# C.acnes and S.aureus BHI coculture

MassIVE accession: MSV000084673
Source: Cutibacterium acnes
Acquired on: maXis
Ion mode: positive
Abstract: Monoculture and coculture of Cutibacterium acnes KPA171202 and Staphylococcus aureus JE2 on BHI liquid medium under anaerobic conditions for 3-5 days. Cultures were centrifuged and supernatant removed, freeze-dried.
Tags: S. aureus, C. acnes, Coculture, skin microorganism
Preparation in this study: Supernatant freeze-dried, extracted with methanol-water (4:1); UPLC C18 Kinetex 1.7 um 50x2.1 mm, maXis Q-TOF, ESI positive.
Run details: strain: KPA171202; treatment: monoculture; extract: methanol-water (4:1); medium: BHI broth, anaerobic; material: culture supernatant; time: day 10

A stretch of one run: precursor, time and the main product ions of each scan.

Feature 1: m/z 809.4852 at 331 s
mz <- c(245.127, 314.187, 342.179, 360.191, 376.222, 473.275, 474.278, 475.281, 572.341, 573.347, 638.346, 751.433)
intensity <- c(34, 20, 53, 20, 67, 1000, 284, 54, 55, 28, 25, 38)

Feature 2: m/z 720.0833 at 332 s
mz <- c(226.117, 229.155, 230.113, 244.129, 245.129, 296.196, 340.162, 342.182, 376.221, 428.216, 453.246, 454.248, 473.275, 474.277, 636.338, 638.354, 653.362, 654.359)
intensity <- c(163, 184, 235, 134, 113, 125, 156, 134, 164, 157, 294, 115, 1000, 297, 118, 105, 267, 118)

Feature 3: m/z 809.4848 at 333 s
mz <- c(245.127, 342.180, 360.191, 376.222, 473.275, 474.278, 475.282, 572.342, 573.346, 638.348, 751.432, 752.435)
intensity <- c(23, 57, 23, 70, 1000, 284, 51, 48, 26, 26, 44, 21)

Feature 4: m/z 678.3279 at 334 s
mz <- c(167.082, 185.090, 199.070, 212.101, 229.154, 230.113, 230.157, 242.112, 244.128, 245.130, 270.109, 309.149, 436.182, 440.247, 516.211, 534.218, 535.220, 647.304)
intensity <- c(79, 76, 226, 189, 1000, 57, 122, 51, 183, 85, 81, 59, 52, 219, 62, 255, 73, 112)

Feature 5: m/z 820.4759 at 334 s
mz <- c(183.149, 211.143, 215.138, 229.154, 244.130, 272.162, 342.180, 376.222, 385.246, 437.201, 473.275, 474.280, 475.284, 550.286, 572.343, 607.310, 764.435, 820.475)
intensity <- c(105, 149, 108, 67, 56, 50, 61, 83, 67, 78, 1000, 292, 71, 63, 63, 65, 49, 105)

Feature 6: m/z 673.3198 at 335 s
mz <- c(147.075, 226.118, 227.102, 229.154, 233.130, 244.128, 245.131, 267.133, 268.138, 473.275)
intensity <- c(137, 23, 68, 27, 27, 1000, 133, 224, 50, 39)

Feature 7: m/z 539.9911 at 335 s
mz <- c(120.079, 169.133, 183.148, 195.113, 197.127, 211.144, 215.138, 217.134, 229.154, 244.130, 245.126, 279.173, 296.197, 342.180, 395.266, 409.252, 473.274, 474.277)
intensity <- c(682, 441, 359, 455, 614, 585, 455, 392, 650, 447, 411, 322, 350, 324, 637, 318, 1000, 327)

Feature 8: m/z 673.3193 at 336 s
mz <- c(130.049, 147.076, 227.102, 229.153, 244.129, 245.131, 267.133, 268.136, 473.275)
intensity <- c(24, 181, 100, 35, 1000, 104, 280, 45, 43)

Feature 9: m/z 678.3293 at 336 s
mz <- c(147.077, 167.080, 199.072, 212.102, 229.154, 230.112, 230.159, 244.129, 245.131, 246.132, 247.131, 267.134, 268.139, 270.104, 341.182, 440.251, 534.219, 647.310)
intensity <- c(88, 96, 285, 187, 1000, 194, 137, 594, 212, 106, 94, 71, 72, 109, 123, 136, 318, 81)

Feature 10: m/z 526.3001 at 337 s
mz <- c(155.078, 171.090, 183.149, 215.138, 227.154, 228.159, 229.155, 230.160, 244.130, 267.134, 312.171, 313.175, 366.208, 395.224, 413.220, 522.307, 523.210, 526.305)
intensity <- c(76, 127, 127, 423, 200, 87, 1000, 85, 136, 189, 205, 84, 78, 111, 136, 129, 76, 120)

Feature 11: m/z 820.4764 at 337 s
mz <- c(183.149, 211.143, 215.139, 229.152, 230.112, 244.128, 272.161, 274.091, 360.192, 376.219, 385.241, 437.204, 473.274, 474.277, 475.277, 550.288, 572.344, 607.304)
intensity <- c(100, 251, 193, 133, 80, 139, 79, 71, 87, 100, 73, 141, 1000, 235, 77, 84, 70, 65)

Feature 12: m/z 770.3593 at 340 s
mz <- c(183.150, 211.143, 213.089, 217.118, 229.156, 230.114, 231.115, 244.129, 312.192, 329.098, 329.180, 330.100, 337.224, 338.166, 414.185, 442.182, 443.184, 541.248)
intensity <- c(51, 51, 100, 90, 89, 1000, 103, 52, 75, 316, 70, 43, 42, 43, 91, 322, 54, 74)

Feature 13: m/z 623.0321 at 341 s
mz <- c(289.943, 331.952, 351.959, 353.955, 391.974, 393.969, 395.968, 413.977, 415.972, 455.987, 457.981, 475.992, 477.989, 478.989, 540.005, 541.008, 558.016, 623.031)
intensity <- c(54, 107, 76, 44, 46, 209, 43, 117, 138, 184, 51, 226, 364, 54, 1000, 123, 336, 964)

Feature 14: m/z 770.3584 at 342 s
mz <- c(102.054, 133.060, 183.149, 213.086, 215.138, 217.120, 229.157, 230.113, 231.116, 244.128, 312.192, 329.099, 329.182, 330.103, 414.188, 442.181, 443.189, 541.249)
intensity <- c(33, 29, 28, 82, 37, 38, 36, 1000, 85, 48, 42, 293, 35, 45, 65, 270, 61, 33)

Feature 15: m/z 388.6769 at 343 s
mz <- c(119.048, 136.075, 137.077, 159.076, 185.092, 187.070, 197.128, 198.130, 203.102, 204.106, 215.137, 216.144, 225.123, 226.127, 229.118, 312.156, 340.150, 341.154)
intensity <- c(50, 693, 52, 83, 116, 73, 1000, 118, 961, 89, 118, 40, 506, 76, 79, 67, 561, 88)

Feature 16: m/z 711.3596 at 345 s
mz <- c(212.138, 226.118, 229.155, 230.112, 244.130, 268.166, 278.151, 323.171, 331.160, 428.214, 429.217, 440.250, 526.266, 575.280, 599.322, 673.336, 698.387, 709.313)
intensity <- c(105, 141, 332, 154, 289, 98, 102, 241, 247, 1000, 222, 106, 112, 95, 181, 146, 153, 218)

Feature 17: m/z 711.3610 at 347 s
mz <- c(209.093, 212.138, 226.116, 229.153, 230.115, 230.155, 244.128, 278.149, 323.174, 331.160, 391.232, 428.213, 429.215, 440.247, 599.320, 673.341, 698.388, 709.317)
intensity <- c(82, 90, 91, 270, 98, 78, 218, 87, 146, 166, 82, 1000, 224, 107, 117, 189, 152, 395)

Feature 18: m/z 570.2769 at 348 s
mz <- c(102.053, 120.082, 133.059, 155.080, 169.132, 196.095, 198.088, 213.086, 214.105, 215.137, 217.133, 229.155, 230.114, 231.117, 244.132, 284.121, 397.210, 568.247)
intensity <- c(32, 33, 44, 35, 36, 32, 81, 206, 76, 51, 53, 259, 1000, 123, 37, 36, 32, 33)

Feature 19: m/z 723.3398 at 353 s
mz <- c(212.103, 229.155, 230.113, 230.156, 244.129, 261.107, 289.102, 314.150, 332.158, 343.199, 360.140, 440.250, 441.256, 516.215, 526.224, 534.220, 535.217, 647.307)
intensity <- c(287, 1000, 55, 136, 65, 47, 189, 44, 42, 72, 145, 370, 72, 54, 53, 219, 61, 47)

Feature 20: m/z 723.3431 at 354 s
mz <- c(146.081, 167.083, 184.107, 212.102, 229.154, 230.157, 244.128, 261.108, 289.102, 343.197, 360.139, 440.249, 441.252, 516.211, 534.219, 535.222, 647.299, 723.334)
intensity <- c(64, 47, 47, 230, 1000, 165, 66, 49, 205, 66, 206, 352, 113, 56, 201, 60, 81, 85)

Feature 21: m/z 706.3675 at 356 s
mz <- c(213.086, 217.132, 229.152, 230.113, 231.113, 244.129, 312.152, 332.145, 337.224, 365.215, 383.228, 384.233, 399.200, 411.222, 574.274, 594.324, 609.332, 610.347)
intensity <- c(73, 98, 353, 1000, 73, 148, 129, 149, 176, 265, 238, 72, 73, 395, 108, 212, 120, 70)

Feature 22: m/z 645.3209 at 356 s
mz <- c(147.075, 183.149, 197.129, 212.102, 217.131, 227.104, 229.154, 230.112, 244.130, 245.126, 349.144, 389.178, 417.173, 435.184, 462.231, 532.235, 533.245, 645.319)
intensity <- c(48, 42, 37, 41, 42, 68, 126, 37, 65, 43, 84, 84, 50, 69, 134, 360, 119, 1000)

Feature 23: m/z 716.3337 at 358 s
mz <- c(186.121, 212.105, 217.081, 217.119, 229.153, 230.114, 230.157, 245.114, 247.092, 275.087, 332.148, 346.124, 440.253, 441.253, 473.237, 473.279, 482.261, 534.214)
intensity <- c(77, 237, 123, 127, 1000, 191, 114, 91, 74, 345, 211, 142, 300, 82, 73, 88, 68, 168)

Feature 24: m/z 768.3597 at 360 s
mz <- c(120.078, 211.143, 212.102, 215.140, 217.120, 226.118, 229.153, 230.113, 230.156, 244.127, 245.116, 312.190, 344.186, 440.249, 441.258, 450.166, 534.220, 766.341)
intensity <- c(69, 65, 172, 55, 99, 55, 1000, 130, 115, 299, 80, 71, 89, 395, 60, 81, 99, 57)

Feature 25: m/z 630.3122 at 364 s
mz <- c(102.056, 116.067, 169.132, 183.149, 184.153, 197.130, 203.103, 215.137, 217.132, 225.122, 227.102, 229.155, 230.113, 230.160, 243.132, 244.133, 245.121, 255.099)
intensity <- c(95, 93, 100, 163, 103, 121, 109, 122, 219, 130, 126, 1000, 145, 203, 147, 219, 122, 313)

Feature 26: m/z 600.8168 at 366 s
mz <- c(183.147, 186.120, 211.143, 212.150, 229.155, 230.115, 244.129, 245.140, 246.142, 247.118, 263.138, 273.133, 275.113, 286.177, 326.208, 360.193, 383.231, 411.224)
intensity <- c(306, 116, 452, 130, 486, 154, 173, 1000, 208, 194, 205, 437, 248, 131, 291, 369, 378, 136)

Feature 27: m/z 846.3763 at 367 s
mz <- c(216.097, 217.081, 224.125, 226.119, 229.153, 230.112, 234.109, 245.113, 344.178, 551.288, 568.268, 595.269, 670.335, 671.336, 693.245, 708.349, 757.377, 843.413)
intensity <- c(479, 418, 331, 211, 393, 264, 654, 1000, 271, 288, 214, 454, 705, 500, 541, 286, 333, 209)

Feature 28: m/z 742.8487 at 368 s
mz <- c(185.092, 212.103, 215.138, 229.154, 230.114, 230.159, 233.130, 244.128, 245.114, 261.125, 328.116, 343.197, 344.184, 399.152, 440.246, 469.240, 483.202, 534.222)
intensity <- c(65, 87, 70, 1000, 83, 113, 75, 180, 177, 95, 169, 65, 104, 137, 211, 66, 68, 160)

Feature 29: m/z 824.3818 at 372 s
mz <- c(212.101, 213.087, 215.137, 229.155, 230.158, 244.130, 247.108, 358.141, 376.151, 440.250, 441.255, 487.181, 491.177, 492.178, 534.224, 562.214, 563.214, 647.304)
intensity <- c(167, 115, 68, 1000, 153, 128, 66, 87, 84, 478, 162, 105, 306, 84, 210, 236, 94, 158)

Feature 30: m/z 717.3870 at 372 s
mz <- c(169.133, 213.084, 229.153, 230.110, 244.128, 245.075, 245.112, 246.114, 310.138, 381.213, 409.206, 455.266, 457.154, 480.280, 508.276, 509.276, 583.324, 584.326)
intensity <- c(165, 123, 322, 139, 152, 184, 1000, 194, 126, 230, 362, 137, 143, 116, 331, 121, 440, 145)

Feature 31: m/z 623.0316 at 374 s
mz <- c(289.944, 331.953, 333.950, 351.961, 373.967, 393.971, 395.967, 413.978, 415.974, 455.987, 457.985, 475.992, 477.990, 478.987, 540.005, 541.008, 558.017, 623.032)
intensity <- c(54, 105, 54, 99, 52, 249, 47, 161, 120, 207, 60, 243, 402, 45, 1000, 143, 342, 977)

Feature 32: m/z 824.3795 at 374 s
mz <- c(212.102, 213.123, 215.140, 227.107, 229.155, 230.114, 245.113, 274.093, 288.118, 344.182, 440.253, 441.252, 473.168, 491.175, 492.181, 534.221, 562.208, 647.303)
intensity <- c(88, 108, 126, 92, 1000, 142, 101, 94, 99, 124, 466, 116, 139, 333, 96, 159, 134, 192)

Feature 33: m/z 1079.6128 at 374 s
mz <- c(229.151, 244.128, 245.116, 310.139, 342.184, 365.223, 376.225, 409.207, 440.251, 473.276, 474.279, 475.287, 480.284, 508.275, 509.278, 572.349, 607.339, 608.345)
intensity <- c(31, 42, 70, 34, 32, 31, 30, 113, 32, 1000, 296, 47, 41, 148, 40, 56, 91, 36)

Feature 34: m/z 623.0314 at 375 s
mz <- c(287.949, 289.943, 290.929, 329.958, 331.952, 351.961, 393.970, 413.977, 415.972, 455.987, 457.984, 475.993, 477.989, 540.006, 541.009, 558.015, 559.016, 623.032)
intensity <- c(62, 57, 42, 43, 116, 96, 213, 153, 144, 212, 58, 227, 392, 1000, 113, 330, 43, 897)

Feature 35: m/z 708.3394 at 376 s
mz <- c(167.083, 212.102, 229.153, 230.111, 230.157, 241.081, 244.127, 245.117, 259.091, 302.134, 330.127, 440.250, 441.256, 452.188, 534.217, 535.225, 643.273, 647.300)
intensity <- c(73, 260, 1000, 80, 125, 521, 81, 125, 238, 140, 312, 388, 81, 82, 242, 77, 83, 120)

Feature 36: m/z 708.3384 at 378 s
mz <- c(212.102, 227.100, 229.155, 230.112, 230.153, 241.080, 242.083, 244.127, 245.112, 259.093, 302.133, 330.128, 440.245, 452.181, 463.223, 534.217, 647.306, 706.336)
intensity <- c(372, 103, 1000, 124, 149, 386, 120, 90, 184, 206, 215, 493, 293, 109, 94, 222, 107, 109)

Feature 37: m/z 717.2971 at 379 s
mz <- c(116.073, 183.148, 197.127, 213.087, 217.079, 227.063, 227.104, 229.154, 230.116, 243.135, 244.130, 245.078, 246.076, 281.220, 324.118, 342.132, 457.156, 586.197)
intensity <- c(150, 179, 148, 363, 304, 216, 155, 631, 150, 263, 349, 1000, 220, 197, 253, 265, 524, 175)

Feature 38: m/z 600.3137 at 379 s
mz <- c(116.067, 136.073, 155.080, 183.148, 211.144, 229.153, 244.096, 245.099, 245.136, 247.117, 255.113, 263.140, 275.111, 283.112, 343.166, 344.165, 360.191, 372.164)
intensity <- c(165, 180, 153, 348, 282, 204, 802, 227, 150, 1000, 344, 347, 888, 193, 314, 137, 367, 257)

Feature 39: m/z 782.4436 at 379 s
mz <- c(120.079, 195.114, 212.104, 217.135, 229.157, 230.114, 244.130, 245.125, 258.105, 279.171, 314.181, 315.188, 331.159, 342.182, 360.193, 376.223, 473.274, 474.279)
intensity <- c(78, 114, 66, 74, 133, 73, 217, 100, 66, 65, 150, 80, 64, 129, 110, 240, 1000, 267)

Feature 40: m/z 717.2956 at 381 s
mz <- c(102.055, 183.150, 197.128, 199.069, 213.088, 217.083, 227.063, 229.152, 230.111, 243.134, 244.130, 245.076, 245.129, 246.082, 324.120, 338.098, 342.132, 457.156)
intensity <- c(176, 177, 152, 202, 288, 162, 147, 356, 171, 313, 164, 1000, 123, 200, 256, 143, 130, 357)

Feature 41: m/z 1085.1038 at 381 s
mz <- c(245.112, 344.181, 345.183, 472.236, 473.289, 583.322, 584.331, 638.343, 639.350, 714.341, 848.450, 926.497, 927.493, 927.542, 928.514, 1032.604, 1033.610, 1083.524)
intensity <- c(110, 1000, 126, 100, 51, 234, 105, 95, 81, 57, 104, 215, 122, 57, 59, 58, 109, 51)

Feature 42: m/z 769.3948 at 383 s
mz <- c(102.054, 183.150, 212.099, 215.136, 217.116, 226.116, 229.154, 230.113, 230.157, 244.129, 245.118, 318.161, 329.098, 330.103, 406.198, 414.184, 442.180, 541.246)
intensity <- c(102, 91, 79, 77, 122, 71, 1000, 106, 174, 110, 109, 71, 404, 74, 76, 101, 304, 124)

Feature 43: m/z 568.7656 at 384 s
mz <- c(155.081, 169.097, 186.123, 187.105, 201.122, 214.120, 215.137, 229.117, 230.111, 263.101, 266.150, 284.125, 285.130, 312.154, 330.165, 369.209, 397.209, 497.239)
intensity <- c(194, 203, 901, 205, 419, 256, 171, 153, 199, 148, 169, 1000, 206, 398, 156, 304, 531, 134)

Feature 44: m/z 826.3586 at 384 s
mz <- c(187.070, 201.124, 227.101, 229.151, 230.111, 244.129, 245.114, 272.159, 300.154, 301.154, 312.154, 330.163, 331.170, 344.180, 406.197, 428.142, 429.232, 588.305)
intensity <- c(207, 210, 264, 255, 396, 525, 200, 223, 1000, 222, 635, 296, 227, 195, 381, 301, 442, 214)

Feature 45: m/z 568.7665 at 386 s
mz <- c(141.099, 155.082, 169.096, 186.123, 187.123, 201.123, 214.115, 229.119, 243.132, 266.145, 284.124, 285.127, 312.155, 330.164, 369.213, 397.208, 398.213, 496.278)
intensity <- c(91, 194, 139, 1000, 153, 499, 216, 116, 101, 92, 758, 157, 313, 102, 234, 318, 88, 203)

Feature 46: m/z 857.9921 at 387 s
mz <- c(195.111, 229.154, 230.110, 230.158, 244.128, 245.125, 342.175, 376.219, 406.196, 409.247, 473.275, 474.280, 475.277, 496.314, 537.304, 572.352, 638.348, 856.364)
intensity <- c(37, 78, 47, 34, 67, 47, 44, 70, 36, 46, 1000, 288, 57, 33, 35, 39, 99, 32)

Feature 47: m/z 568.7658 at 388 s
mz <- c(141.101, 155.082, 169.098, 186.124, 187.127, 201.123, 214.118, 229.119, 266.150, 284.124, 285.127, 312.155, 313.157, 330.165, 369.213, 397.208, 429.232, 496.277)
intensity <- c(94, 111, 126, 1000, 97, 354, 198, 75, 104, 631, 118, 278, 73, 107, 155, 438, 79, 155)

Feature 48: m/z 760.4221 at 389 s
mz <- c(116.071, 147.077, 180.103, 227.101, 229.155, 244.128, 245.131, 255.115, 265.191, 293.187, 294.188, 321.178, 322.181, 418.232, 419.244, 489.303, 517.302, 518.302)
intensity <- c(28, 73, 42, 88, 58, 1000, 126, 37, 126, 421, 67, 338, 61, 195, 37, 60, 69, 59)

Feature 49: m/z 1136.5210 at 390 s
mz <- c(284.122, 397.209, 398.211, 496.273, 497.231, 497.275, 610.313, 611.322, 625.317, 709.387, 710.394, 825.437, 826.438, 923.410, 924.412, 925.418, 1038.553, 1136.517)
intensity <- c(301, 380, 132, 261, 132, 102, 272, 98, 181, 335, 111, 578, 202, 1000, 480, 177, 197, 968)

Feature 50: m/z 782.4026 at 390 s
mz <- c(147.075, 155.083, 211.140, 227.099, 229.154, 230.112, 244.127, 261.124, 284.121, 326.183, 343.152, 409.250, 511.290, 654.340, 655.342, 737.391, 765.384, 782.404)
intensity <- c(50, 27, 43, 36, 85, 91, 95, 30, 43, 27, 50, 30, 47, 104, 47, 52, 35, 1000)

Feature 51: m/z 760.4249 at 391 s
mz <- c(147.077, 183.153, 186.124, 215.136, 227.106, 229.157, 230.118, 244.129, 245.093, 245.133, 265.197, 293.186, 294.189, 321.182, 322.181, 344.180, 418.234, 517.298)
intensity <- c(97, 38, 37, 35, 68, 119, 50, 1000, 34, 101, 89, 325, 58, 219, 53, 81, 124, 56)

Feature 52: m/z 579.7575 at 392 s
mz <- c(141.100, 169.096, 186.123, 201.120, 214.118, 215.127, 230.113, 236.098, 244.126, 256.129, 283.098, 284.123, 312.151, 338.137, 369.209, 397.204, 451.216, 473.691)
intensity <- c(84, 145, 1000, 74, 197, 44, 52, 67, 87, 45, 47, 93, 97, 50, 93, 141, 46, 42)

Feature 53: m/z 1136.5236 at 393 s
mz <- c(284.124, 397.208, 496.274, 610.315, 611.320, 625.321, 709.386, 710.390, 825.435, 826.438, 827.440, 838.428, 923.410, 924.414, 925.416, 1038.550, 1039.556, 1136.522)
intensity <- c(224, 332, 329, 276, 122, 156, 272, 89, 531, 253, 80, 91, 944, 420, 85, 247, 103, 1000)

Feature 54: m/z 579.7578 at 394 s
mz <- c(127.085, 141.105, 169.097, 186.122, 187.124, 201.122, 208.105, 214.118, 229.154, 230.157, 239.138, 284.129, 312.153, 330.163, 343.165, 369.212, 397.213, 496.283)
intensity <- c(64, 62, 130, 1000, 111, 119, 116, 185, 509, 62, 265, 122, 73, 53, 75, 43, 151, 68)

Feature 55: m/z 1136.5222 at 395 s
mz <- c(284.123, 397.207, 496.276, 497.279, 610.318, 611.322, 625.318, 709.390, 710.392, 825.435, 826.437, 838.428, 923.412, 924.413, 925.421, 1038.543, 1039.546, 1136.522)
intensity <- c(199, 444, 262, 139, 238, 111, 148, 255, 124, 562, 251, 119, 1000, 457, 143, 187, 120, 911)

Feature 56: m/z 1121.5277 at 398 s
mz <- c(230.110, 244.128, 245.118, 337.220, 344.185, 365.217, 366.230, 516.282, 577.295, 594.323, 595.319, 596.324, 616.312, 735.407, 1104.503, 1105.491, 1119.454, 1121.527)
intensity <- c(76, 53, 46, 72, 66, 102, 38, 33, 32, 128, 83, 43, 39, 31, 109, 50, 87, 1000)

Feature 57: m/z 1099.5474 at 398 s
mz <- c(183.150, 229.154, 230.113, 337.222, 338.226, 359.159, 365.217, 366.222, 369.140, 484.172, 486.252, 501.195, 506.228, 594.325, 595.327, 612.223, 741.265, 869.328)
intensity <- c(105, 181, 164, 381, 84, 148, 789, 143, 71, 74, 71, 109, 82, 1000, 294, 218, 136, 91)

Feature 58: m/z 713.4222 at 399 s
mz <- c(126.053, 183.149, 195.116, 211.143, 217.131, 229.154, 244.126, 245.136, 246.139, 273.134, 274.139, 279.172, 342.177, 376.223, 439.293, 473.276, 474.277, 475.280)
intensity <- c(90, 69, 108, 97, 134, 649, 135, 651, 131, 378, 88, 76, 106, 303, 92, 1000, 215, 72)

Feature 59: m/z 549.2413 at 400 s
mz <- c(101.070, 147.077, 167.080, 183.148, 209.090, 213.086, 229.153, 230.114, 230.157, 240.096, 241.083, 244.092, 258.108, 337.224, 355.124, 369.139, 373.136, 501.194)
intensity <- c(97, 104, 114, 134, 114, 218, 1000, 289, 170, 155, 346, 352, 218, 134, 132, 256, 95, 123)

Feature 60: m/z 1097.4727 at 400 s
mz <- c(229.153, 230.111, 337.223, 339.199, 355.121, 357.213, 365.219, 369.143, 372.153, 501.194, 594.323, 595.331, 612.227, 613.231, 741.266, 742.271, 869.329, 870.326)
intensity <- c(496, 470, 376, 199, 221, 403, 777, 328, 224, 719, 1000, 197, 599, 256, 667, 215, 615, 311)

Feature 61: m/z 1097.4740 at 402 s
mz <- c(229.153, 339.202, 357.211, 365.217, 369.140, 484.172, 486.255, 501.195, 594.327, 595.198, 612.224, 613.227, 629.253, 741.270, 742.276, 851.319, 869.326, 870.328)
intensity <- c(734, 270, 413, 406, 416, 321, 221, 511, 333, 211, 1000, 335, 230, 760, 216, 188, 734, 260)

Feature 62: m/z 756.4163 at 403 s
mz <- c(129.101, 176.037, 186.122, 201.122, 219.079, 227.102, 229.117, 229.154, 244.130, 245.110, 247.076, 264.099, 267.134, 284.160, 344.181, 345.182, 375.133, 490.154)
intensity <- c(173, 269, 124, 194, 110, 207, 152, 199, 177, 165, 313, 204, 302, 125, 1000, 278, 145, 261)

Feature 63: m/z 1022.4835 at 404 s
mz <- c(201.125, 229.150, 244.129, 245.111, 284.123, 355.194, 383.195, 397.204, 398.217, 468.281, 496.273, 497.273, 567.351, 595.338, 596.344, 924.497, 925.497, 1022.483)
intensity <- c(96, 100, 195, 132, 152, 101, 236, 164, 96, 255, 412, 148, 140, 210, 142, 470, 186, 1000)

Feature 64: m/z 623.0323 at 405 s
mz <- c(269.935, 289.944, 331.956, 333.951, 351.959, 373.964, 393.971, 413.977, 415.972, 455.988, 457.982, 475.994, 477.989, 478.986, 540.007, 541.007, 558.017, 623.032)
intensity <- c(41, 74, 113, 45, 90, 54, 218, 154, 132, 200, 73, 218, 387, 43, 1000, 136, 333, 920)

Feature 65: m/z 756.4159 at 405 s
mz <- c(176.037, 201.124, 219.079, 227.101, 229.117, 229.153, 230.114, 244.132, 247.075, 264.101, 267.133, 315.131, 344.181, 345.181, 375.129, 414.199, 472.146, 490.156)
intensity <- c(223, 150, 116, 234, 108, 177, 98, 167, 193, 211, 245, 85, 1000, 203, 83, 114, 119, 266)

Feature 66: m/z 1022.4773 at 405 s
mz <- c(197.129, 229.158, 245.113, 284.127, 383.193, 397.209, 468.280, 496.274, 497.279, 527.207, 567.352, 595.343, 596.345, 724.385, 924.505, 925.506, 926.510, 1022.483)
intensity <- c(144, 128, 123, 118, 174, 256, 153, 504, 200, 102, 103, 384, 205, 110, 592, 197, 106, 1000)

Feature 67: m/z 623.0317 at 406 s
mz <- c(289.943, 291.939, 329.958, 331.954, 351.962, 353.954, 393.969, 395.963, 413.977, 415.971, 455.986, 457.981, 475.994, 477.988, 540.006, 541.008, 558.016, 623.031)
intensity <- c(60, 53, 44, 100, 89, 60, 215, 46, 156, 127, 195, 62, 183, 363, 1000, 104, 292, 897)

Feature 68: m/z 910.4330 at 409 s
mz <- c(166.085, 229.154, 230.112, 244.130, 263.140, 342.172, 344.182, 359.166, 383.234, 384.231, 405.213, 473.279, 529.246, 622.035, 649.328, 797.348, 798.359, 910.428)
intensity <- c(26, 60, 42, 67, 31, 28, 41, 37, 38, 27, 35, 26, 25, 28, 42, 126, 44, 1000)

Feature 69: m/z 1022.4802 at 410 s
mz <- c(197.126, 229.153, 245.114, 284.122, 383.194, 383.228, 397.212, 398.216, 468.279, 496.274, 497.270, 595.345, 596.351, 724.394, 825.431, 924.501, 925.505, 1022.481)
intensity <- c(60, 85, 86, 204, 176, 114, 182, 60, 138, 514, 94, 332, 97, 111, 70, 327, 201, 1000)

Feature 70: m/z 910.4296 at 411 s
mz <- c(157.097, 183.114, 189.085, 197.130, 215.143, 227.104, 229.155, 230.112, 244.132, 245.114, 268.202, 332.158, 344.185, 384.232, 397.213, 649.324, 797.345, 910.431)
intensity <- c(39, 35, 36, 38, 47, 45, 78, 78, 83, 39, 44, 37, 81, 46, 43, 44, 115, 1000)

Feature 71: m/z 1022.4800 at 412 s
mz <- c(244.130, 284.122, 383.195, 384.197, 397.208, 398.214, 429.237, 468.284, 496.274, 497.283, 567.345, 595.344, 673.348, 724.387, 793.409, 924.505, 925.507, 1022.484)
intensity <- c(159, 132, 200, 87, 212, 97, 104, 186, 663, 132, 90, 320, 127, 106, 109, 459, 253, 1000)

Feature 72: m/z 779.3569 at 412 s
mz <- c(203.102, 212.100, 226.120, 227.101, 229.157, 230.114, 230.157, 244.129, 245.114, 309.177, 366.169, 408.251, 411.192, 511.225, 610.288, 680.292, 681.284, 779.361)
intensity <- c(130, 60, 67, 112, 94, 280, 74, 1000, 102, 131, 60, 53, 143, 62, 53, 332, 169, 988)

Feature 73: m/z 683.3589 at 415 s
mz <- c(133.062, 213.085, 230.113, 231.116, 242.102, 327.189, 329.182, 355.187, 454.260, 622.027, 681.299)
intensity <- c(33, 99, 1000, 116, 27, 46, 23, 113, 22, 32, 26)

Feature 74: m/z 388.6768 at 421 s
mz <- c(106.048, 136.075, 137.076, 159.076, 185.091, 187.071, 188.073, 197.128, 199.072, 203.102, 225.123, 228.102, 229.115, 285.179, 294.145, 304.133, 340.150, 366.174)
intensity <- c(60, 743, 107, 173, 140, 55, 93, 706, 51, 1000, 186, 77, 77, 64, 57, 51, 80, 62)
